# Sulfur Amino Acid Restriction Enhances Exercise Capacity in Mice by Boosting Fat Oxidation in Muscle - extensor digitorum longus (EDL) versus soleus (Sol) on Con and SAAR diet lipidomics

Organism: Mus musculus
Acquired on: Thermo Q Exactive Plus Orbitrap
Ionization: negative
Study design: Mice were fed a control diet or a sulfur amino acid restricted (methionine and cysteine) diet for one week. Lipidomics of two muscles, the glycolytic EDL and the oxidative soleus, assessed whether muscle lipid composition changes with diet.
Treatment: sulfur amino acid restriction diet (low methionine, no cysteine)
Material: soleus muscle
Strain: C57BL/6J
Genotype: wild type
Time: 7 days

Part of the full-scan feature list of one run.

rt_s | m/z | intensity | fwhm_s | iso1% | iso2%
472 | 372.218 | 2.2e5 | 8 | - | -
472 | 567.391 | 2.2e5 | 57 | - | -
472 | 595.422 | 1.7e5 | 54 | - | -
472 | 263.950 | 1.7e5 | 40 | - | -
472 | 344.223 | 1.6e5 | 13 | - | -
472 | 485.385 | 1.4e5 | 63 | - | -
473 | 399.312 | 9.1e5 | 14 | 31 | -
473 | 552.331 | 6.2e5 | 11 | 42 | -
473 | 381.232 | 5.4e5 | 13 | 21 | -
473 | 511.364 | 3.7e5 | 58 | 30 | -
473 | 349.215 | 3.3e5 | 17 | - | -
473 | 329.161 | 3.1e5 | 10 | - | -
473 | 543.318 | 2.8e5 | 10 | - | -
473 | 357.171 | 2.1e5 | 8 | - | -
473 | 310.247 | 2.0e5 | 11 | - | -
473 | 488.038 | 1.7e5 | 7 | - | -
475 | 425.258 | 3.4e5 | 10 | - | -
475 | 267.233 | 2.6e5 | 11 | - | -
475 | 469.283 | 2.5e5 | 11 | - | -
475 | 421.205 | 2.1e5 | 13 | - | -
475 | 421.259 | 1.5e5 | 39 | - | -
476 | 349.238 | 7.0e5 | 18 | 25 | -
476 | 329.212 | 5.5e5 | 14 | - | -
476 | 553.282 | 2.4e5 | 11 | - | -
476 | 292.164 | 1.6e5 | 29 | - | -
476 | 375.254 | 1.5e5 | 67 | - | -
476 | 391.250 | 1.4e5 | 67 | - | -
477 | 555.321 | 1.0e6 | 17 | 31 | -
477 | 483.369 | 5.3e5 | 50 | - | -
477 | 261.150 | 5.0e5 | 11 | - | -
477 | 383.317 | 3.9e5 | 18 | - | -
477 | 403.262 | 3.2e5 | 10 | - | -
477 | 236.988 | 2.5e5 | 8 | - | -
477 | 235.170 | 1.9e5 | 15 | - | -
477 | 443.244 | 1.7e5 | 18 | - | -
477 | 507.332 | 1.5e5 | 44 | - | -
479 | 313.275 | 1.3e6 | 11 | 21 | -
479 | 293.212 | 9.3e5 | 33 | - | -
479 | 580.353 | 4.9e5 | 17 | - | -
479 | 531.273 | 3.8e5 | 10 | - | -
479 | 581.297 | 3.1e5 | 8 | - | -
479 | 393.265 | 2.7e5 | 32 | - | -
479 | 380.252 | 2.1e5 | 28 | - | -
479 | 373.045 | 2.0e5 | 8 | - | -
479 | 551.395 | 1.9e5 | 65 | - | -
479 | 558.293 | 1.9e5 | 8 | - | -
479 | 431.293 | 1.9e5 | 13 | - | -
479 | 333.156 | 1.8e5 | 8 | - | -
479 | 554.302 | 1.8e5 | 11 | - | -
479 | 449.290 | 1.7e5 | 38 | - | -
479 | 301.239 | 1.7e5 | 21 | - | -
480 | 703.406 | 7.2e5 | 10 | 49 | -
480 | 451.343 | 5.7e5 | 24 | 31 | -
480 | 584.272 | 2.4e5 | 8 | - | -
480 | 540.330 | 2.4e5 | 7 | 50 | -
480 | 607.423 | 1.6e5 | 18 | - | -
482 | 414.359 | 1.2e6 | 10 | 26 | -
482 | 343.170 | 7.9e5 | 10 | 25 | -
482 | 540.352 | 7.3e5 | 10 | 28 | -
482 | 354.338 | 6.6e5 | 10 | 29 | -
482 | 857.685 | 3.8e5 | 7 | 61 | -
482 | 509.385 | 3.1e5 | 65 | - | -
482 | 552.309 | 3.1e5 | 7 | - | -
482 | 476.338 | 2.7e5 | 10 | - | -
482 | 708.350 | 2.5e5 | 10 | - | -
482 | 417.211 | 2.4e5 | 22 | - | -
482 | 457.354 | 2.2e5 | 28 | - | -
482 | 437.255 | 2.1e5 | 8 | - | -
482 | 749.413 | 2.1e5 | 8 | - | -
482 | 977.681 | 2.0e5 | 8 | - | -
482 | 484.373 | 1.6e5 | 26 | - | -
482 | 202.109 | 1.6e5 | 6 | - | -
482 | 650.368 | 1.4e5 | 8 | - | -
483 | 341.213 | 1.1e6 | 10 | 24 | -
483 | 379.248 | 7.5e5 | 26 | - | -
483 | 329.249 | 2.6e5 | 10 | - | -
483 | 716.548 | 2.3e5 | 7 | - | -
483 | 532.366 | 1.6e5 | 7 | - | -
484 | 281.132 | 9.2e5 | 8 | 16 | 29
484 | 399.216 | 3.5e5 | 15 | - | -
484 | 255.139 | 2.7e5 | 10 | - | -
484 | 583.422 | 2.0e5 | 71 | - | -
486 | 381.301 | 1.1e6 | 17 | 25 | -
486 | 327.161 | 5.2e5 | 10 | - | -
486 | 305.249 | 3.9e5 | 10 | - | -
486 | 359.187 | 3.5e5 | 10 | - | -
486 | 992.535 | 2.6e5 | 45 | - | -
486 | 920.698 | 2.4e5 | 6 | - | -
486 | 508.365 | 1.9e5 | 7 | - | -
486 | 357.149 | 1.8e5 | 8 | - | -
486 | 371.223 | 1.4e5 | 13 | - | -
487 | 525.380 | 5.1e5 | 40 | 32 | -
487 | 497.319 | 5.1e5 | 8 | 31 | 31
487 | 689.428 | 4.6e5 | 10 | 51 | -
487 | 279.197 | 4.6e5 | 50 | - | -
487 | 476.278 | 4.5e5 | 15 | 43 | -
487 | 504.310 | 3.3e5 | 17 | 47 | -
487 | 495.369 | 2.8e5 | 63 | - | -
487 | 447.326 | 2.7e5 | 10 | - | -
487 | 983.712 | 2.5e5 | 6 | - | -
487 | 461.342 | 2.3e5 | 7 | - | -
487 | 479.375 | 1.9e5 | 43 | - | -
487 | 779.562 | 1.9e5 | 6 | - | -
487 | 488.323 | 1.6e5 | 19 | - | -
487 | 750.415 | 1.6e5 | 14 | - | -
489 | 500.278 | 1.1e6 | 10 | 27 | -
489 | 603.369 | 5.7e5 | 8 | 39 | -
489 | 694.394 | 3.2e5 | 13 | 43 | -
489 | 539.395 | 3.1e5 | 50 | - | -
489 | 660.350 | 2.5e5 | 17 | - | -
489 | 281.191 | 2.4e5 | 8 | - | -
489 | 606.282 | 2.0e5 | 8 | - | -
489 | 507.348 | 1.8e5 | 8 | - | -
489 | 468.089 | 1.4e5 | 8 | - | -
490 | 766.402 | 3.3e5 | 11 | - | -
490 | 710.389 | 2.0e5 | 10 | - | -
490 | 597.438 | 1.9e5 | 64 | - | -
490 | 352.228 | 1.7e5 | 6 | - | -
490 | 922.457 | 1.6e5 | 26 | - | -
491 | 739.384 | 4.6e5 | 10 | 48 | 39
491 | 377.270 | 3.9e5 | 17 | - | -
491 | 323.259 | 3.8e5 | 95 | - | -
491 | 502.375 | 2.1e5 | 12 | - | -
491 | 353.216 | 2.1e5 | 29 | - | -
491 | 993.539 | 1.5e5 | 33 | - | -
491 | 409.200 | 1.5e5 | 6 | - | -
493 | 508.260 | 1.2e6 | 8 | 34 | -
493 | 440.374 | 1.0e6 | 10 | 36 | -
493 | 909.715 | 3.5e5 | 6 | 69 | -
493 | 358.239 | 3.0e5 | 10 | - | -
493 | 594.341 | 3.0e5 | 11 | 45 | -
493 | 465.358 | 2.8e5 | 31 | - | -
493 | 734.425 | 2.6e5 | 11 | 61 | -
493 | 726.420 | 2.0e5 | 11 | - | -
493 | 294.216 | 1.9e5 | 54 | - | -
493 | 890.468 | 1.8e5 | 33 | - | -
493 | 425.219 | 1.6e5 | 25 | - | -
494 | 566.368 | 9.0e5 | 8 | 30 | -
494 | 236.988 | 7.7e5 | 11 | - | -
494 | 439.343 | 6.4e5 | 25 | 28 | -
494 | 380.354 | 6.2e5 | 10 | - | -
494 | 748.392 | 4.8e5 | 10 | 46 | -
494 | 363.253 | 3.7e5 | 21 | - | -
494 | 731.401 | 1.7e5 | 7 | - | -
494 | 537.358 | 1.5e5 | 13 | - | -
494 | 724.610 | 1.5e5 | 7 | - | -
496 | 552.273 | 9.9e5 | 10 | 38 | -
496 | 721.373 | 6.8e5 | 8 | 42 | -
496 | 238.985 | 5.2e5 | 11 | - | -
496 | 489.277 | 5.1e5 | 11 | 40 | -
496 | 355.228 | 3.7e5 | 25 | - | -
496 | 682.506 | 3.6e5 | 6 | - | -
496 | 393.301 | 3.2e5 | 43 | 29 | -
496 | 479.317 | 3.2e5 | 6 | - | -
496 | 528.273 | 2.6e5 | 8 | - | -
496 | 656.379 | 2.3e5 | 11 | - | -
496 | 670.394 | 2.2e5 | 11 | - | -
496 | 231.139 | 1.6e5 | 8 | - | -
496 | 874.472 | 1.5e5 | 39 | - | -
496 | 491.374 | 1.5e5 | 18 | - | -
496 | 802.452 | 1.4e5 | 8 | - | -
497 | 339.158 | 9.0e5 | 10 | 21 | -
497 | 638.368 | 8.1e5 | 12 | 33 | -
497 | 604.362 | 5.7e5 | 14 | 34 | -
497 | 523.400 | 2.7e5 | 61 | 45 | -
497 | 413.195 | 2.1e5 | 7 | - | -
497 | 399.348 | 1.9e5 | 17 | - | -
497 | 976.540 | 1.9e5 | 49 | - | -
497 | 389.270 | 1.5e5 | 88 | - | -
498 | 591.294 | 3.7e5 | 10 | - | -
498 | 375.218 | 3.4e5 | 10 | - | -
498 | 513.380 | 3.2e5 | 53 | - | -
498 | 750.407 | 2.9e5 | 10 | - | -
498 | 209.155 | 2.7e5 | 22 | - | -
498 | 488.302 | 1.6e5 | 7 | - | -
498 | 565.411 | 1.6e5 | 70 | - | -
500 | 211.170 | 1.3e6 | 11 | 18 | -
500 | 355.286 | 8.7e5 | 15 | 23 | -
500 | 979.697 | 5.4e5 | 7 | 51 | -
500 | 355.204 | 5.0e5 | 10 | - | -
500 | 526.294 | 3.9e5 | 17 | 40 | -
501 | 395.317 | 1.3e6 | 22 | 28 | -
501 | 407.317 | 9.6e5 | 14 | 25 | -
501 | 540.331 | 7.8e5 | 10 | 25 | -
501 | 752.488 | 5.7e5 | 7 | 50 | -
501 | 569.223 | 4.4e5 | 7 | 34 | -
501 | 557.321 | 4.3e5 | 10 | - | -
501 | 794.591 | 3.5e5 | 8 | 39 | -
501 | 457.366 | 3.2e5 | 7 | - | -
501 | 341.109 | 2.9e5 | 169 | - | -
501 | 624.353 | 2.8e5 | 10 | - | -
501 | 339.054 | 2.7e5 | 10 | - | -
501 | 826.524 | 2.4e5 | 6 | - | -
501 | 359.223 | 1.8e5 | 43 | - | -
501 | 812.546 | 1.8e5 | 7 | - | -
501 | 698.426 | 1.7e5 | 24 | 62 | -
501 | 906.462 | 1.6e5 | 25 | - | -
501 | 499.401 | 1.4e5 | 56 | - | -
502 | 530.302 | 1.1e6 | 10 | 25 | 30
502 | 251.129 | 6.7e5 | 10 | - | -
